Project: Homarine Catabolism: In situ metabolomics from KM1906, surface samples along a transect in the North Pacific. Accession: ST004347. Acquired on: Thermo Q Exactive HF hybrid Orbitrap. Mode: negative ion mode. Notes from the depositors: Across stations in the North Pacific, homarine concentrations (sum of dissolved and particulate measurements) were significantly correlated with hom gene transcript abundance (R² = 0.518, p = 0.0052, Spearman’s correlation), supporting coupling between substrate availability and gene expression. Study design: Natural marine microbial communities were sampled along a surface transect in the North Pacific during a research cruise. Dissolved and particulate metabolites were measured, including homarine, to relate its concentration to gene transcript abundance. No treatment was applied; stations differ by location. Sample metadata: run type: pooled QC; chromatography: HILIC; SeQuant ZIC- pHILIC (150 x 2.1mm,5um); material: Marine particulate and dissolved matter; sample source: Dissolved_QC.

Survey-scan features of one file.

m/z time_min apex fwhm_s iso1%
82.029 1.99 1.4e5 6 -
227.002 1.99 1.2e5 7 -
111.055 1.99 1.0e5 5 -
109.941 1.99 7.9e4 9 -
145.086 2.01 2.1e5 6 -
234.965 2.01 2.0e5 7 -
180.030 2.01 1.5e5 8 -
239.035 2.01 9.7e4 8 -
167.057 2.01 9.7e4 17 -
117.018 2.01 8.2e4 10 -
313.931 2.01 6.3e4 5 -
242.176 2.03 2.3e5 6 -
227.202 2.03 8.5e4 15 -
185.027 2.03 5.6e4 8 -
473.283 2.04 1.2e5 25 -
117.928 2.04 9.1e4 19 -
115.039 2.04 8.6e4 17 -
150.049 2.04 7.5e4 6 -
98.024 2.04 6.8e4 6 -
194.939 2.06 1.7e5 19 -
112.985 2.06 1.6e5 7 -
96.984 2.06 9.3e4 20 -
228.932 2.06 9.0e4 16 -
112.039 2.06 5.3e4 6 -
212.018 2.07 1.4e5 19 -
122.071 2.07 5.9e4 8 -
169.098 2.07 5.8e4 7 -
144.045 2.09 7.4e4 5 -
155.071 2.10 1.1e5 5 -
450.950 2.10 1.1e5 7 -
120.056 2.10 8.4e4 9 -
68.013 2.10 7.4e4 6 -
242.049 2.12 1.2e5 6 -
199.061 2.12 7.7e4 7 -
215.083 2.12 6.5e4 9 -
212.240 2.13 2.4e5 6 -
298.933 2.13 2.1e5 4 -
154.087 2.13 1.5e5 20 -
281.249 2.13 9.8e4 36 -
459.327 2.13 5.8e4 25 -
239.000 2.15 1.6e5 9 -
155.988 2.15 1.2e5 5 -
457.075 2.15 9.7e4 5 -
111.019 2.15 8.2e4 26 -
139.022 2.15 7.7e4 9 -
163.076 2.15 6.1e4 5 -
141.091 2.16 1.3e5 10 -
89.023 2.16 1.3e5 34 -
195.082 2.16 1.2e5 5 -
168.029 2.16 8.0e4 5 -
129.055 2.18 1.8e5 7 -
193.050 2.18 1.7e5 5 -
220.989 2.18 1.7e5 8 -
151.039 2.18 1.4e5 7 -
260.982 2.18 1.4e5 8 -
187.133 2.18 1.2e5 14 -
282.990 2.18 8.7e4 5 -
172.991 2.19 1.2e5 5 -
93.000 2.21 2.0e5 4 -
93.018 2.21 1.5e5 10 -
237.077 2.21 1.2e5 6 -
222.056 2.22 2.3e5 4 -
199.097 2.22 2.0e5 5 -
227.079 2.22 1.3e5 36 -
269.943 2.22 1.0e5 4 -
206.163 2.22 7.8e4 26 -
145.086 2.22 7.4e4 7 -
108.044 2.22 5.3e4 5 -
225.161 2.24 2.5e5 5 -
223.954 2.24 2.5e5 6 -
149.024 2.24 2.4e5 4 -
144.045 2.24 2.3e5 5 -
187.097 2.24 2.2e5 5 -
224.035 2.24 2.1e5 4 -
164.035 2.24 2.0e5 7 -
152.035 2.24 1.8e5 7 -
126.904 2.24 1.6e5 6 -
237.067 2.24 1.6e5 5 -
166.080 2.24 1.5e5 5 -
358.957 2.24 1.5e5 6 -
120.045 2.24 1.1e5 6 -
171.066 2.25 2.0e5 6 -
155.071 2.25 1.4e5 6 -
192.030 2.25 1.2e5 4 -
135.970 2.25 1.1e5 38 -
127.076 2.25 9.3e4 14 -
115.039 2.25 9.3e4 8 -
201.113 2.25 6.6e4 6 -
122.071 2.27 2.1e5 6 -
241.145 2.27 1.9e5 5 -
61.036 2.29 8.7e4 19 -
293.176 2.29 6.9e4 6 -
98.024 2.30 1.5e5 15 -
136.050 2.30 1.2e5 6 -
117.018 2.30 5.7e4 7 -
122.967 2.32 1.3e5 68 -
90.970 2.32 8.0e4 32 -
234.932 2.33 1.1e5 16 -
146.097 2.33 6.5e4 6 -
227.058 2.35 7.2e4 4 -
95.975 2.36 6.0e4 34 -
162.959 2.38 1.6e5 26 -
134.035 2.39 1.6e5 13 -
123.055 2.39 1.6e5 6 -
150.066 2.39 1.4e5 13 -
212.015 2.39 1.4e5 10 -
130.040 2.39 1.3e5 7 -
228.932 2.39 1.3e5 35 -
121.051 2.39 1.2e5 16 -
131.035 2.39 1.0e5 6 -
137.035 2.39 9.9e4 12 -
206.046 2.39 8.5e4 48 -
186.078 2.39 8.2e4 11 -
112.985 2.39 8.0e4 17 -
215.082 2.39 6.8e4 12 -
123.995 2.39 5.4e4 6 -
82.040 2.41 2.6e5 6 -
145.051 2.41 2.4e5 7 -
92.024 2.41 2.2e5 9 -
68.013 2.41 2.1e5 6 -
82.029 2.41 2.0e5 6 -
111.055 2.41 2.0e5 6 -
105.045 2.41 1.9e5 7 -
86.024 2.41 1.7e5 11 -
81.045 2.41 1.7e5 6 -
163.062 2.41 1.5e5 10 -
148.051 2.41 1.5e5 15 -
110.035 2.41 1.4e5 7 -
159.067 2.41 1.3e5 6 -
124.051 2.41 1.2e5 7 -
99.019 2.41 1.2e5 7 -
65.997 2.41 1.0e5 11 -
118.040 2.41 1.0e5 5 -
96.984 2.41 9.6e4 84 -
111.019 2.41 7.5e4 26 -
77.968 2.41 7.0e4 27 -
109.941 2.41 6.4e4 8 -
249.970 2.41 6.0e4 8 -
150.001 2.44 5.6e4 8 -
310.902 2.46 8.9e4 31 -
124.062 2.46 4.7e4 8 -
146.024 2.47 7.2e4 13 -
91.980 2.47 4.0e4 6 -
232.925 2.49 1.7e5 84 -
212.240 2.49 1.6e5 7 -
164.035 2.49 6.4e4 19 -
194.939 2.50 2.0e5 123 -
173.957 2.50 1.6e5 34 -
188.939 2.50 1.5e5 46 -
124.018 2.50 4.5e4 7 -
339.905 2.52 2.1e5 10 -
145.048 2.52 8.7e4 16 -
125.899 2.52 7.1e4 8 -
145.051 2.53 2.3e5 14 -
116.933 2.53 2.0e5 8 -
120.056 2.53 1.9e5 20 -
171.067 2.53 1.9e5 9 -
107.933 2.53 7.3e4 13 -
135.970 2.53 7.0e4 13 -
123.901 2.55 1.9e5 8 -
167.057 2.55 8.5e4 40 -
61.027 2.55 6.7e4 8 -
124.063 2.55 5.6e4 6 -
211.786 2.56 5.9e4 12 -
148.025 2.56 5.6e4 19 -
151.039 2.58 5.9e4 16 -
473.283 2.60 9.1e4 19 -
166.957 2.60 8.2e4 42 -
117.018 2.60 4.5e4 13 -
65.997 2.61 9.1e4 11 -
163.062 2.61 7.9e4 7 -
195.906 2.61 6.4e4 15 -
63.961 2.61 6.1e4 17 -
68.013 2.63 1.5e5 9 -
65.013 2.63 1.5e5 6 -
134.035 2.63 1.1e5 12 -
148.051 2.63 1.0e5 10 -
121.051 2.63 9.2e4 14 -
138.066 2.63 7.7e4 8 -
185.081 2.63 5.6e4 13 -
358.881 2.63 4.7e4 10 -
61.036 2.64 8.6e4 18 -
249.970 2.64 7.0e4 11 -
105.045 2.67 1.2e5 6 -
118.040 2.67 8.7e4 6 -
81.045 2.67 5.6e4 7 -
124.018 2.67 4.0e4 7 -
117.928 2.69 1.3e5 16 -
313.931 2.71 7.6e4 23 -
91.980 2.74 4.9e4 8 -
157.086 2.75 5.2e4 12 -
169.098 2.77 6.9e4 6 -
132.056 2.78 2.6e5 8 -
137.940 2.78 9.4e4 36 -
206.163 2.78 6.4e4 9 -
298.914 2.78 6.3e4 11 -
95.024 2.80 1.2e5 23 -
221.154 2.80 9.9e4 45 -
258.921 2.81 8.6e4 28 -
228.033 2.83 7.8e4 7 -
82.040 2.85 2.1e5 5 -
68.013 2.85 1.2e5 7 -
81.045 2.85 8.9e4 7 -
130.040 2.85 7.8e4 8 -
168.050 2.85 7.2e4 13 -
111.019 2.85 6.0e4 7 -
215.083 2.86 5.2e4 11 -
62.012 2.89 6.7e4 14 -
135.044 2.89 5.0e4 9 -
122.032 2.91 1.1e5 36 -
339.905 2.91 5.6e4 8 -
130.063 2.92 2.6e5 20 -
212.017 2.94 1.7e5 40 -
93.018 2.94 8.6e4 30 -
157.011 2.94 7.9e4 42 -
204.088 2.94 7.9e4 14 -
68.024 2.94 6.5e4 7 -
169.053 2.95 6.6e4 6 -
195.906 2.95 6.5e4 17 -
146.024 2.97 6.4e4 7 -
227.058 2.98 9.2e4 56 -
77.968 3.00 6.3e4 13 -
111.019 3.02 6.9e4 8 -
212.132 3.03 1.7e5 111 -
227.070 3.03 9.5e4 17 -
114.935 3.03 7.4e4 14 -
212.241 3.05 2.2e5 10 -
283.630 3.05 7.9e4 25 -
63.961 3.05 7.4e4 35 -
92.049 3.06 2.2e5 52 -
281.249 3.06 1.1e5 18 -
117.018 3.06 8.1e4 20 -
121.051 3.08 6.2e4 7 -
128.054 3.09 7.5e4 21 -
144.975 3.09 5.9e4 6 -
135.970 3.11 1.0e5 140 -
206.163 3.11 7.8e4 24 -
298.914 3.11 5.3e4 9 -
124.063 3.11 5.2e4 7 -
129.055 3.12 1.5e5 48 -
227.070 3.12 1.2e5 19 -
188.035 3.14 1.2e5 30 -
122.024 3.16 7.5e4 30 -
117.055 3.17 1.2e5 7 -
112.985 3.17 7.9e4 26 -
157.086 3.17 7.0e4 24 -
126.904 3.17 6.5e4 12 -
159.066 3.19 1.2e5 19 -
100.039 3.20 5.7e4 18 -
91.029 3.22 2.4e5 12 -
119.975 3.22 2.1e5 10 -
105.045 3.22 1.6e5 8 -
92.024 3.22 1.6e5 7 -
120.056 3.22 1.4e5 8 -
136.051 3.22 1.3e5 30 -
148.051 3.22 1.2e5 7 -
65.013 3.22 1.1e5 21 -
150.066 3.22 1.1e5 20 -
122.071 3.22 9.0e4 127 -
215.083 3.22 8.0e4 29 -
258.921 3.22 7.9e4 13 -
122.035 3.22 6.8e4 11 -
313.931 3.22 6.6e4 16 -
99.019 3.22 5.8e4 7 -
206.046 3.25 8.9e4 36 -
145.051 3.26 1.3e5 9 -
107.024 3.26 9.6e4 16 -
111.019 3.26 9.4e4 7 -
95.024 3.26 8.9e4 11 -
114.935 3.26 8.0e4 16 -
163.062 3.26 7.3e4 6 -
292.891 3.28 5.5e4 7 -
124.085 3.28 5.1e4 8 -
65.997 3.30 1.0e5 14 -
68.013 3.30 9.8e4 19 -
167.057 3.30 9.7e4 44 -
146.097 3.30 9.4e4 73 -
346.775 3.31 1.5e5 11 -
284.268 3.31 1.3e5 13 -
174.954 3.31 9.9e4 26 -
171.102 3.31 6.7e4 24 -
114.019 3.31 5.9e4 7 -
227.202 3.33 7.7e4 41 -
169.098 3.33 6.4e4 7 -
61.115 3.34 1.8e5 35 -
459.328 3.34 6.4e4 15 -
61.037 3.34 6.2e4 4 -
144.975 3.34 6.0e4 33 -
211.787 3.34 6.0e4 10 -
229.018 3.36 1.1e5 26 -
283.630 3.36 7.4e4 16 -
116.934 3.36 4.7e4 6 -
212.241 3.37 1.5e5 12 -
133.991 3.39 1.0e5 19 -
310.902 3.39 9.0e4 32 -
170.996 3.39 5.5e4 10 -
169.086 3.39 4.5e4 7 -
111.055 3.40 6.4e4 8 -
132.056 3.42 2.5e5 6 -
61.036 3.42 9.0e4 43 -
258.921 3.42 7.5e4 18 -
213.023 3.44 7.9e4 12 -
166.957 3.47 7.0e4 10 -
77.968 3.47 6.8e4 18 -
228.033 3.48 1.6e5 23 -
212.018 3.48 1.4e5 13 -
195.906 3.48 8.4e4 34 -
150.988 3.50 9.9e4 21 -
114.935 3.50 7.6e4 11 -
155.946 3.50 5.1e4 9 -
105.045 3.51 1.6e5 18 -
118.040 3.51 1.1e5 34 -
159.067 3.51 5.4e4 12 -
169.098 3.51 5.2e4 13 -
145.040 3.53 1.1e5 18 -
94.029 3.56 2.1e5 22 -
143.071 3.59 6.3e4 9 -
272.884 3.59 4.8e4 12 -
160.991 3.61 1.0e5 20 -
147.066 3.61 6.4e4 18 -
91.029 3.62 2.1e5 7 -
96.008 3.62 8.5e4 5 -
109.941 3.62 8.5e4 21 -
114.934 3.62 7.1e4 22 -
81.045 3.62 6.9e4 13 -
283.629 3.62 6.2e4 6 -
200.002 3.64 9.2e4 13 -
173.986 3.67 9.7e4 7 -
173.046 3.68 5.5e4 9 -
227.066 3.70 1.1e5 53 -
221.154 3.70 9.6e4 101 -
143.034 3.70 9.1e4 33 -
168.050 3.70 6.8e4 13 -
120.056 3.72 2.5e5 6 -
212.017 3.72 1.8e5 14 -
118.040 3.72 1.4e5 7 -
171.066 3.72 1.1e5 7 -
150.066 3.72 1.0e5 6 -
225.981 3.72 1.0e5 10 -
163.062 3.72 9.8e4 19 -
234.932 3.72 9.6e4 111 -
130.040 3.72 8.7e4 26 -
152.116 3.72 7.5e4 21 -
211.067 3.72 5.4e4 9 -
95.975 3.75 6.7e4 20 -
227.202 3.75 6.3e4 10 -
111.019 3.76 9.7e4 40 -
336.899 3.76 6.8e4 31 -
77.968 3.79 5.4e4 25 -
135.035 3.81 8.0e4 61 -
83.049 3.81 6.5e4 20 -
108.044 3.81 5.9e4 24 -
93.019 3.82 7.1e4 10 -
127.039 3.84 2.4e5 27 -
61.115 3.84 2.0e5 14 -
206.163 3.84 8.6e4 66 -
292.192 3.84 6.1e4 9 -
228.932 3.84 6.0e4 7 -
212.241 3.85 1.9e5 8 -
61.036 3.85 7.2e4 14 -
155.019 3.85 7.0e4 11 -
82.040 3.87 2.7e5 11 -
61.998 3.87 2.6e5 97 -
68.013 3.87 2.2e5 7 -
82.029 3.87 2.1e5 6 -
145.051 3.87 2.1e5 7 -
86.024 3.87 2.1e5 5 -
136.051 3.87 1.4e5 14 -
121.051 3.87 9.9e4 7 -
283.630 3.87 8.0e4 25 -
164.035 3.87 7.7e4 23 -
146.097 3.87 7.3e4 12 -
95.024 3.89 1.2e5 19 -
78.966 3.90 6.8e4 43 -
212.132 3.92 1.6e5 22 -
131.070 3.92 4.9e4 7 -
63.961 3.93 6.5e4 33 -
61.001 3.98 2.4e5 3 -
85.028 3.98 1.8e5 105 -
137.035 3.98 1.2e5 43 -
110.975 3.99 1.6e5 5 -
249.970 3.99 7.6e4 17 -
215.082 3.99 6.5e4 8 -
212.016 4.01 1.5e5 34 -
100.039 4.01 7.9e4 11 -
258.922 4.01 7.7e4 8 -
146.024 4.01 5.6e4 6 -
61.027 4.04 6.4e4 8 -
313.931 4.04 5.9e4 6 -
110.975 4.07 1.9e5 10 -
134.035 4.07 1.3e5 12 -
102.055 4.07 1.2e5 93 -
130.040 4.07 1.2e5 17 -
107.043 4.07 1.0e5 20 -
310.902 4.07 7.7e4 64 -
109.941 4.07 5.2e4 15 -
144.975 4.10 6.1e4 17 -
114.934 4.12 5.4e4 5 -
103.039 4.13 9.6e4 36 -
98.024 4.13 9.6e4 88 -
